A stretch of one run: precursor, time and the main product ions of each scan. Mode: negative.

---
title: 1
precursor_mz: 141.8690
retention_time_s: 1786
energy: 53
msms:
  56.0349: 828
  116.7763: 899
  126.9180: 1000

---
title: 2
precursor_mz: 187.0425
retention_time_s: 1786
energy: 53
msms:
  53.7173: 770
  115.0221: 985
  128.4466: 751
  187.0435: 1000

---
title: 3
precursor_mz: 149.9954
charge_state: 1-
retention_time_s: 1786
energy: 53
msms:
  55.7048: 943
  57.5842: 955
  62.2617: 976
  75.1682: 893
  79.7859: 926
  91.9818: 934
  112.2866: 1000
  126.5309: 952

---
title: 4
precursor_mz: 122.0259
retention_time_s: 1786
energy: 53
msms:
  61.9883: 1000
  68.9981: 205
  96.3804: 218
  99.2605: 206

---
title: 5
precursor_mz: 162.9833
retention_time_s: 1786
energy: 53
msms:
  79.9299: 919
  85.9144: 1000
  102.0511: 919
  158.1963: 898

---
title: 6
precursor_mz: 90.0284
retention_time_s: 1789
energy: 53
msms:
  56.6501: 101
  68.0133: 98
  77.7469: 128
  79.5947: 97
  90.0284: 1000

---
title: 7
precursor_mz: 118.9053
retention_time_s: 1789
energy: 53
msms:
  59.8427: 952
  66.0537: 1000

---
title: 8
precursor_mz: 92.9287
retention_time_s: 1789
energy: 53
msms:
  56.2983: 754
  56.8322: 789
  57.2786: 901
  71.3197: 963
  79.2112: 1000
  85.1085: 993
  91.4154: 928

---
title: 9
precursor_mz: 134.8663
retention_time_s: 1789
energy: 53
msms:
  52.1315: 405
  56.4344: 331
  57.3382: 326
  68.7513: 433
  84.0226: 354
  104.2014: 394
  112.6000: 442
  121.6653: 431
  134.8666: 1000

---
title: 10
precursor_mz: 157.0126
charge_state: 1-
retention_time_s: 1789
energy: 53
msms:
  62.6354: 387
  69.3383: 419
  74.6175: 466
  74.9541: 359
  86.9172: 404
  88.1655: 460
  89.0251: 1000
  109.6363: 413
  149.6534: 458

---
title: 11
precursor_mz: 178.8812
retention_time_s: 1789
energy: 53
msms:
  51.1593: 618
  57.9755: 929
  61.9082: 583
  66.7500: 620
  67.6339: 669
  70.5073: 565
  72.4583: 634
  91.9748: 1000

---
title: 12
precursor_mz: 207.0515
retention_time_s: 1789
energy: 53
msms:
  104.0412: 802
  124.9042: 761
  135.1165: 1000
  203.9045: 981

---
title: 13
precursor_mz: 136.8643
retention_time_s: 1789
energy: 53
msms:
  55.9896: 718
  58.8511: 628
  78.5940: 684
  81.6053: 745
  93.0353: 1000

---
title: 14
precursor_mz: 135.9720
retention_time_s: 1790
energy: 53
msms:
  55.2456: 1000
  56.9301: 959
  75.2591: 969
  76.3773: 963
  94.5413: 999

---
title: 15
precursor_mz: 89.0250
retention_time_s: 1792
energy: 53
msms:
  71.0139: 25
  87.0095: 22
  89.0251: 1000

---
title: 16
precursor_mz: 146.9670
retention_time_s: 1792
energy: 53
msms:
  61.9882: 1000
  108.0175: 32

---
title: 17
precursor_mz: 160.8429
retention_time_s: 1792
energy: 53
msms:
  73.0436: 188
  84.0438: 205
  85.0772: 193
  106.0141: 205
  160.8428: 1000

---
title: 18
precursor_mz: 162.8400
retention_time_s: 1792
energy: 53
msms:
  65.0959: 360
  73.0286: 312
  91.9650: 336
  131.9056: 335
  162.8406: 1000

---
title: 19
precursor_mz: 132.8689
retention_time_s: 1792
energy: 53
msms:
  80.0487: 349
  125.9138: 422
  132.8689: 1000

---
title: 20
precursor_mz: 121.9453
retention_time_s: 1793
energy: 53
msms:
  61.9883: 1000
  67.8366: 138
  75.9700: 168
  90.1502: 204
  107.8787: 158

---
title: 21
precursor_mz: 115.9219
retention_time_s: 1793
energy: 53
msms:
  50.1633: 790
  72.2445: 1000
  97.6420: 978

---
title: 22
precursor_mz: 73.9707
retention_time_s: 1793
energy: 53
msms:
  61.7276: 763
  62.3124: 1000

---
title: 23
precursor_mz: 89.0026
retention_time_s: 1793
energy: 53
msms:
  71.0140: 1000
  87.0095: 671

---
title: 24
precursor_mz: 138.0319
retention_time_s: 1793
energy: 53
msms:
  57.4020: 995
  76.6075: 933
  87.8008: 840
  91.7437: 1000
  110.5619: 966
  122.3504: 952

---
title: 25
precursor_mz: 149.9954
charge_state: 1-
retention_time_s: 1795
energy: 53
msms:
  59.7610: 1000
  60.4877: 870
  64.6875: 881
  73.1900: 861
  91.6816: 996
  104.3995: 938
  107.9904: 942
  138.3493: 970
  143.4303: 983

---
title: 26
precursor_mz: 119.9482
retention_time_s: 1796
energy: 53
msms:
  52.6834: 50
  61.9883: 1000
  62.9339: 68
  63.7470: 55
  63.9432: 55
  68.2047: 55
  75.1442: 57
  84.7970: 59
  86.7127: 89
  87.5829: 58

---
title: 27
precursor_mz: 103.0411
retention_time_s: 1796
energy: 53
msms:
  54.2248: 943
  82.7744: 1000

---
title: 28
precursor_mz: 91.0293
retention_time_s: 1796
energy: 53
msms:
  52.1631: 926
  58.6061: 1000
  60.5064: 799
  67.9686: 791
  91.0294: 885

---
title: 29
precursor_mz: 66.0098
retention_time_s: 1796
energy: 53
msms:
  55.9537: 56
  58.2862: 53
  63.2068: 50
  66.0098: 1000

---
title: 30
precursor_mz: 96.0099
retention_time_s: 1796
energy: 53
msms:
  53.8244: 404
  54.4707: 395
  68.0143: 1000
  72.3216: 482
  74.4770: 430
  92.3158: 557

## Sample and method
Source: Rattus norvegicus
Mass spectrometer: Thermo Q Exactive Orbitrap
Run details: health: chronic social isolation (depression model); treatment: fluoxetine; material: serum; time: 3 weeks treatment; dose: 15 mg/kg/day; group: Chronic social isolation
Study: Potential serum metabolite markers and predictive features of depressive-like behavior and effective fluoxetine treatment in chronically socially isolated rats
